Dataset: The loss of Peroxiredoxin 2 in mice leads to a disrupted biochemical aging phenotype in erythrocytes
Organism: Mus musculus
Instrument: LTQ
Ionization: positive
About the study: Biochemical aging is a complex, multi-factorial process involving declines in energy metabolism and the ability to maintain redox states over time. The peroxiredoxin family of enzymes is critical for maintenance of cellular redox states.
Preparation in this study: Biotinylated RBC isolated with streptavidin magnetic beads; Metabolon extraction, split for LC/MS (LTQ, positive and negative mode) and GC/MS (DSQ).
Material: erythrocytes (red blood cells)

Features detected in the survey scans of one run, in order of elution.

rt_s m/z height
367 490.0 3.4e4
367 776.4 3.3e4
367 703.9 3.2e4
367 730.6 2.9e4
367 900.5 2.9e4
367 680.0 2.5e4
367 222.1 2.2e4
367 823.9 1.8e4
367 862.1 1.7e4
367 586.4 1.6e4
367 292.1 1.6e4
367 263.1 1.0e4
367 276.1 9.7e3
367 519.2 9.2e3
367 116.2 8.1e3
367 770.4 3.1e4
367 439.6 2.6e4
367 333.9 2.6e4
367 458.3 2.5e4
367 269.2 2.1e4
367 259.1 2.1e4
367 278.2 2.0e4
367 496.1 1.9e4
367 281.2 1.8e4
367 341.3 1.6e4
367 538.1 1.4e4
367 272.1 1.2e4
367 438.2 1.1e4
367 349.2 7.9e3
368 659.5 3.4e4
368 236.2 2.6e4
368 898.5 2.5e4
368 893.5 2.1e4
368 839.2 1.6e4
368 480.2 1.6e4
368 318.8 1.5e4
368 452.2 1.3e4
368 752.3 5.1e4
368 332.0 2.4e4
368 316.2 2.2e4
368 509.1 1.9e4
368 815.1 1.6e4
368 749.6 8.4e3
368 803.5 3.4e4
368 306.3 3.1e4
368 670.8 3.0e4
368 489.4 2.6e4
368 895.5 2.4e4
368 884.0 2.1e4
368 777.4 2.1e4
368 388.2 2.1e4
368 337.4 1.8e4
368 775.5 1.8e4
368 733.2 1.7e4
368 877.2 1.7e4
368 342.4 1.6e4
368 244.1 1.5e4
368 859.7 1.4e4
368 961.6 9.4e3
369 637.5 5.6e4
369 615.5 5.3e4
369 723.2 3.6e4
369 835.7 3.4e4
369 510.4 3.1e4
369 733.6 3.0e4
369 715.9 2.9e4
369 301.2 2.6e4
369 734.5 2.6e4
369 429.3 2.6e4
369 481.9 2.5e4
369 771.6 2.4e4
369 428.0 2.4e4
369 352.3 2.1e4
369 842.3 1.8e4
369 457.2 1.5e4
369 741.4 1.5e4
369 238.1 1.5e4
369 837.2 1.4e4
369 540.3 1.2e4
369 887.5 3.9e4
369 467.1 3.4e4
369 382.2 3.1e4
369 213.0 2.8e4
369 707.0 2.7e4
369 894.5 2.4e4
369 336.0 2.4e4
369 254.0 2.1e4
369 792.8 1.9e4
369 886.6 1.8e4
369 644.7 1.7e4
370 203.9 5.6e4
370 414.0 4.2e4
370 332.7 3.8e4
370 876.5 3.4e4
370 313.3 2.6e4
370 361.4 2.6e4
370 233.2 2.3e4
370 335.0 2.2e4
370 878.3 2.0e4
370 472.3 2.0e4
